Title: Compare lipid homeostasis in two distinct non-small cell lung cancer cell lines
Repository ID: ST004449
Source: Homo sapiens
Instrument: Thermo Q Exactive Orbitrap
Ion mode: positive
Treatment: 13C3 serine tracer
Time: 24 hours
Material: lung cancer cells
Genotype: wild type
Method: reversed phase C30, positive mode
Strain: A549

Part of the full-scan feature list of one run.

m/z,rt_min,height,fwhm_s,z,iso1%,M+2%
678.4642,1.75,3.7e5,10,-,-,-
574.3989,1.75,3.6e5,5,-,-,-
576.3960,1.75,3.5e5,13,-,-,-
523.3639,1.75,3.4e5,8,2,84,-
256.8208,1.75,3.3e5,11,-,-,-
780.5325,1.75,3.1e5,8,-,-,-
325.2221,1.75,3.0e5,10,-,-,-
698.4790,1.75,2.9e5,5,-,-,-
254.8238,1.75,2.8e5,9,-,-,-
545.3767,1.75,2.7e5,10,-,-,-
450.3173,1.75,2.6e5,8,-,-,-
597.7558,1.75,2.6e5,6,-,-,-
472.3302,1.75,2.6e5,12,-,-,-
593.3076,1.75,2.6e5,10,-,-,-
370.2434,1.75,2.4e5,12,-,-,-
596.4112,1.75,2.4e5,7,-,-,-
414.2700,1.75,2.3e5,10,-,-,-
326.2174,1.75,2.2e5,15,-,-,-
668.4693,1.76,9.5e5,3,2,62,-
750.5217,1.76,9.1e5,5,1,35,-
660.4710,1.76,8.9e5,7,3,70,-
537.3798,1.76,8.9e5,4,2,56,-
763.5297,1.76,8.3e5,3,-,-,-
566.4011,1.76,8.2e5,5,2,62,-
748.5247,1.76,8.1e5,6,2,67,-
712.4950,1.76,8.0e5,4,2,70,-
692.4795,1.76,7.9e5,6,-,-,-
697.4908,1.76,7.8e5,4,2,69,-
626.4420,1.76,7.8e5,3,3,78,-
595.4223,1.76,7.7e5,5,2,74,-
764.5374,1.76,7.6e5,7,-,-,-
762.5404,1.76,7.5e5,4,-,-,-
486.3458,1.76,7.2e5,4,2,44,-
726.5124,1.76,7.2e5,5,2,82,-
770.5374,1.76,7.1e5,3,2,72,-
755.5331,1.76,7.1e5,4,2,85,-
610.4271,1.76,7.1e5,4,2,87,-
386.2750,1.76,7.0e5,13,-,-,-
624.4435,1.76,7.0e5,5,2,78,-
808.5639,1.76,6.8e5,5,-,-,-
835.5881,1.76,6.8e5,4,2,68,-
806.5666,1.76,6.7e5,5,2,78,-
694.4876,1.76,6.7e5,3,3,89,-
675.1411,1.76,6.6e5,3,-,-,-
784.5539,1.76,6.6e5,4,2,69,-
670.4703,1.76,6.5e5,3,3,103,-
641.1196,1.76,6.5e5,6,3,94,-
683.4737,1.76,6.4e5,4,2,70,-
493.3534,1.76,6.4e5,5,2,42,-
741.5157,1.76,6.3e5,5,2,95,-
794.5479,1.76,6.3e5,4,-,-,-
655.7946,1.76,6.3e5,5,3,93,-
522.3746,1.76,6.2e5,4,2,52,-
651.1236,1.76,6.2e5,6,3,83,-
356.2643,1.76,6.1e5,10,-,-,-
734.5105,1.76,6.1e5,2,2,62,-
223.1542,1.76,5.9e5,6,-,-,-
799.5600,1.76,5.9e5,5,2,89,-
645.7911,1.76,5.9e5,5,3,116,-
611.7677,1.76,5.8e5,5,3,100,-
597.4273,1.76,5.8e5,4,-,-,-
813.5751,1.76,5.7e5,5,-,-,-
665.1378,1.76,5.7e5,4,3,93,-
704.8266,1.76,5.7e5,6,-,-,-
679.8128,1.76,5.6e5,5,3,75,-
587.7483,1.76,5.6e5,3,3,71,-
821.5716,1.76,5.5e5,5,2,78,-
631.1153,1.76,5.5e5,5,-,-,-
501.3508,1.76,5.4e5,6,-,-,-
690.9845,1.76,5.4e5,6,-,-,-
607.0952,1.76,5.3e5,3,3,106,-
879.6144,1.76,5.3e5,5,2,77,-
743.5216,1.76,5.2e5,3,-,-,-
866.6060,1.76,5.2e5,5,-,-,-
464.3329,1.76,5.1e5,5,-,-,-
709.1650,1.76,5.1e5,5,3,131,-
675.8082,1.76,5.1e5,4,-,-,-
724.1736,1.76,5.0e5,3,-,-,-
582.4162,1.76,5.0e5,5,-,-,-
621.7712,1.76,5.0e5,3,3,108,-
828.5799,1.76,5.0e5,5,2,101,-
793.0525,1.76,4.9e5,3,-,-,-
592.4201,1.76,4.9e5,6,3,105,-
650.4615,1.76,4.9e5,6,3,114,-
689.8173,1.76,4.8e5,5,3,131,-
479.3378,1.76,4.8e5,6,2,49,-
738.5149,1.76,4.8e5,3,3,96,-
705.0007,1.76,4.8e5,6,-,-,-
886.6218,1.76,4.8e5,5,2,85,-
636.4471,1.76,4.8e5,3,3,137,-
734.0219,1.76,4.7e5,6,-,-,-
675.9794,1.76,4.6e5,5,-,-,-
635.7870,1.76,4.6e5,6,-,-,-
749.5137,1.76,4.6e5,4,-,-,-
471.3402,1.76,4.6e5,8,-,-,-
857.6017,1.76,4.6e5,5,2,89,-
602.7585,1.76,4.6e5,4,-,-,-
852.5903,1.76,4.4e5,6,-,-,-
268.2119,1.76,4.4e5,7,-,-,-
851.0952,1.76,4.3e5,5,-,-,-
908.6353,1.76,4.3e5,3,-,-,-
616.7741,1.76,4.3e5,4,3,121,-
339.2379,1.76,4.3e5,6,-,-,-
843.5895,1.76,4.3e5,5,-,-,-
865.6020,1.76,4.2e5,5,-,-,-
577.7452,1.76,4.2e5,4,3,128,-
704.1668,1.76,4.1e5,3,-,-,-
785.5437,1.76,4.1e5,4,-,-,-
573.0739,1.76,4.0e5,5,-,-,-
684.8201,1.76,4.0e5,7,3,110,-
442.3193,1.76,4.0e5,4,-,-,-
930.6487,1.76,4.0e5,5,2,90,-
631.7791,1.76,3.9e5,5,3,90,-
462.3064,1.76,3.9e5,5,-,-,-
756.5239,1.76,3.9e5,7,2,88,-
392.2337,1.76,3.9e5,4,-,-,-
384.2593,1.76,3.9e5,6,-,-,-
910.6327,1.76,3.8e5,5,-,-,-
729.1777,1.76,3.8e5,4,-,-,-
543.7225,1.76,3.8e5,3,-,-,-
901.6289,1.76,3.8e5,5,2,91,-
807.5594,1.76,3.7e5,4,-,-,-
713.8366,1.76,3.7e5,4,3,126,-
699.1610,1.76,3.7e5,5,3,158,-
728.0022,1.76,3.6e5,7,2,103,-
281.1960,1.76,3.6e5,10,-,-,-
568.4009,1.76,3.6e5,4,-,-,-
442.3021,1.76,3.6e5,11,-,-,-
718.8427,1.76,3.6e5,4,3,145,-
601.7644,1.76,3.6e5,8,3,111,-
428.2858,1.76,3.5e5,6,-,-,-
894.6270,1.76,3.5e5,3,-,-,-
486.3278,1.76,3.5e5,6,-,-,-
714.8317,1.76,3.5e5,6,-,-,-
838.5740,1.76,3.5e5,4,-,-,-
646.7859,1.76,3.4e5,3,-,-,-
548.3942,1.76,3.4e5,6,-,-,-
872.6088,1.76,3.4e5,4,2,113,-
923.6421,1.76,3.3e5,5,1,89,-
583.0778,1.76,3.3e5,6,-,-,-
435.3116,1.76,3.3e5,7,-,-,-
398.2751,1.76,3.2e5,10,-,-,-
758.1970,1.76,3.2e5,5,-,-,-
500.3437,1.76,3.2e5,10,-,-,-
960.1710,1.76,3.2e5,3,-,-,-
563.0695,1.76,3.1e5,6,3,111,-
295.2115,1.76,3.0e5,9,-,-,-
530.3538,1.76,3.0e5,4,-,-,-
680.8096,1.76,3.0e5,4,-,-,-
472.3127,1.76,2.9e5,8,-,-,-
968.6748,1.76,2.8e5,5,-,-,-
733.1838,1.76,2.8e5,5,-,-,-
558.7330,1.76,2.8e5,4,-,-,-
896.6165,1.76,2.8e5,5,-,-,-
772.5367,1.76,2.8e5,5,-,-,-
578.4063,1.76,2.7e5,3,-,-,-
564.0640,1.76,2.7e5,3,-,-,-
428.3033,1.76,2.7e5,4,-,-,-
734.1783,1.76,2.3e5,4,-,-,-
434.2758,1.76,2.2e5,10,-,-,-
340.2329,1.76,2.1e5,10,-,-,-
230.1752,1.77,4.9e5,6,-,-,-
275.2330,1.77,3.0e5,8,-,-,-
653.4646,1.79,5.6e5,6,2,86,-
551.3958,1.79,4.8e5,9,-,-,-
216.1960,1.79,4.5e5,4,-,-,-
769.5487,1.79,3.9e5,8,2,109,-
228.1596,1.79,3.7e5,7,-,-,-
251.1856,1.79,2.8e5,7,-,-,-
270.2178,1.79,2.8e5,7,-,-,-
507.3699,1.79,2.6e5,8,-,-,-
449.3274,1.79,2.5e5,5,-,-,-
354.2486,1.79,2.3e5,12,-,-,-
298.2225,1.79,2.2e5,16,-,-,-
242.1752,1.79,2.2e5,16,-,-,-
572.7484,1.79,2.2e5,5,-,-,-
721.5158,1.79,2.0e5,8,-,-,-
210.1491,1.79,1.9e5,7,-,-,-
618.4436,1.80,8.7e5,10,-,-,-
266.1728,1.80,7.7e5,9,-,-,-
689.4932,1.80,7.3e5,9,2,56,-
711.5064,1.80,6.4e5,9,-,-,-
718.5128,1.80,5.5e5,9,-,-,-
682.4859,1.80,5.4e5,6,2,75,-
820.5826,1.80,3.9e5,5,2,80,-
748.0373,1.80,3.9e5,6,-,-,-
792.0637,1.80,3.8e5,8,-,-,-
836.5966,1.80,3.8e5,7,-,-,-
798.5700,1.80,3.7e5,7,-,-,-
227.2119,1.80,3.7e5,8,-,-,-
582.7519,1.80,3.5e5,6,-,-,-
916.1455,1.80,2.7e5,5,-,-,-
699.6042,1.80,2.6e5,10,-,-,-
871.6178,1.80,2.5e5,4,-,-,-
982.6893,1.80,2.2e5,8,-,-,-
478.3486,1.80,2.2e5,7,-,-,-
544.3695,1.80,2.2e5,11,-,-,-
680.4813,1.80,2.0e5,4,-,-,-
286.2377,1.80,2.0e5,8,-,-,-
214.1803,1.83,8.5e5,10,-,-,-
